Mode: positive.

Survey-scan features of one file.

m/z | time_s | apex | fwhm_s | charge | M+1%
536.510 | 909 | 2.4e1 | 4 | - | -
548.522 | 909 | 2.1e1 | 4 | - | -
604.588 | 909 | 1.6e1 | 8 | - | -
670.612 | 909 | 1.2e1 | 3 | - | -
112.119 | 909 | 1.2e1 | 4 | - | -
694.711 | 909 | 8.4e0 | 5 | - | -
513.513 | 909 | 7.1e0 | 4 | - | -
156.993 | 910 | 1.9e1 | 15 | - | -
630.603 | 910 | 1.6e1 | 6 | - | -
540.544 | 910 | 1.4e1 | 3 | - | -
138.979 | 910 | 3.2e1 | 8 | - | -
103.961 | 910 | 2.1e1 | 5 | - | -
526.534 | 910 | 1.8e1 | 9 | - | -
635.647 | 910 | 1.1e1 | 4 | - | -
595.605 | 910 | 1.1e1 | 3 | - | -
494.472 | 911 | 1.8e1 | 6 | - | -
594.592 | 911 | 1.6e1 | 4 | - | -
464.440 | 911 | 8.2e0 | 5 | - | -
538.536 | 911 | 2.3e1 | 3 | - | -
215.899 | 911 | 6.1e0 | 5 | - | -
256.917 | 912 | 2.4e1 | 4 | - | -
102.129 | 912 | 1.7e1 | 6 | - | -
302.903 | 912 | 1.6e1 | 4 | - | -
512.532 | 912 | 1.3e1 | 7 | - | -
550.541 | 912 | 3.0e1 | 12 | - | -
578.563 | 912 | 2.1e1 | 4 | - | -
620.633 | 912 | 1.8e1 | 5 | - | -
592.574 | 912 | 1.8e1 | 3 | - | -
565.543 | 912 | 1.3e1 | 3 | - | -
452.412 | 912 | 6.1e0 | 5 | - | -
146.982 | 913 | 2.9e1 | 5 | - | -
140.959 | 913 | 1.5e1 | 6 | - | -
558.509 | 913 | 1.2e1 | 5 | - | -
927.264 | 913 | 1.1e1 | 7 | - | -
188.977 | 913 | 1.0e1 | 5 | - | -
131.535 | 913 | 8.4e0 | 8 | - | -
102.089 | 913 | 5.6e0 | 4 | - | -
241.891 | 913 | 3.0e1 | 6 | - | -
552.552 | 913 | 2.3e1 | 13 | - | -
554.554 | 913 | 2.2e1 | 3 | - | -
648.668 | 913 | 1.7e1 | 5 | - | -
562.537 | 914 | 2.5e1 | 7 | - | -
580.587 | 914 | 2.2e1 | 6 | - | -
511.506 | 914 | 1.2e1 | 10 | - | -
677.684 | 914 | 1.2e1 | 4 | - | -
314.909 | 914 | 7.1e0 | 4 | - | -
659.661 | 914 | 7.0e0 | 3 | - | -
494.815 | 914 | 3.0e1 | 11 | - | -
113.968 | 914 | 2.7e1 | 6 | - | -
588.548 | 914 | 1.7e1 | 4 | - | -
549.523 | 914 | 1.4e1 | 9 | - | -
178.994 | 914 | 1.4e1 | 4 | - | -
480.462 | 914 | 9.1e0 | 3 | - | -
564.552 | 915 | 2.8e1 | 11 | - | -
510.511 | 915 | 2.4e1 | 3 | - | -
117.965 | 915 | 2.4e1 | 5 | - | -
103.958 | 915 | 1.7e1 | 14 | - | -
128.953 | 915 | 9.1e0 | 10 | - | -
291.900 | 915 | 4.1e0 | 7 | - | -
114.018 | 915 | 2.9e1 | 12 | - | -
622.633 | 915 | 1.7e1 | 5 | - | -
496.485 | 916 | 2.2e1 | 6 | - | -
548.531 | 916 | 2.1e1 | 6 | - | -
101.965 | 916 | 1.8e1 | 6 | - | -
620.623 | 916 | 1.7e1 | 3 | - | -
567.573 | 916 | 1.3e1 | 10 | - | -
141.955 | 916 | 2.7e1 | 4 | - | -
610.642 | 916 | 1.8e1 | 3 | - | -
521.499 | 916 | 1.1e1 | 4 | - | -
569.581 | 916 | 1.1e1 | 3 | - | -
571.472 | 916 | 5.1e0 | 5 | - | -
286.907 | 917 | 2.5e1 | 5 | - | -
102.510 | 917 | 1.8e1 | 16 | - | -
507.281 | 917 | 1.6e1 | 5 | - | -
137.967 | 917 | 1.3e1 | 5 | - | -
716.216 | 917 | 9.1e0 | 3 | - | -
102.082 | 917 | 7.1e0 | 5 | - | -
458.824 | 917 | 6.1e0 | 3 | - | -
119.959 | 917 | 5.1e0 | 2 | - | -
536.525 | 917 | 3.1e1 | 13 | - | -
592.591 | 917 | 2.6e1 | 3 | - | -
100.961 | 917 | 2.3e1 | 6 | - | -
715.203 | 917 | 2.2e1 | 3 | - | -
520.490 | 917 | 1.6e1 | 3 | - | -
102.507 | 917 | 1.0e1 | 7 | - | -
149.030 | 917 | 1.0e1 | 6 | - | -
112.643 | 917 | 4.1e0 | 6 | - | -
604.593 | 918 | 2.2e1 | 7 | - | -
648.645 | 918 | 2.2e1 | 7 | - | -
188.973 | 918 | 7.1e0 | 3 | - | -
117.966 | 918 | 2.6e1 | 14 | - | -
526.545 | 918 | 2.4e1 | 3 | - | -
662.658 | 918 | 2.0e1 | 9 | - | -
566.582 | 919 | 3.0e1 | 5 | - | -
302.901 | 919 | 2.0e1 | 4 | - | -
559.136 | 919 | 1.8e1 | 3 | - | -
178.998 | 919 | 1.6e1 | 6 | - | -
167.990 | 919 | 1.6e1 | 6 | - | -
621.637 | 919 | 1.1e1 | 4 | - | -
560.533 | 919 | 2.7e1 | 5 | - | -
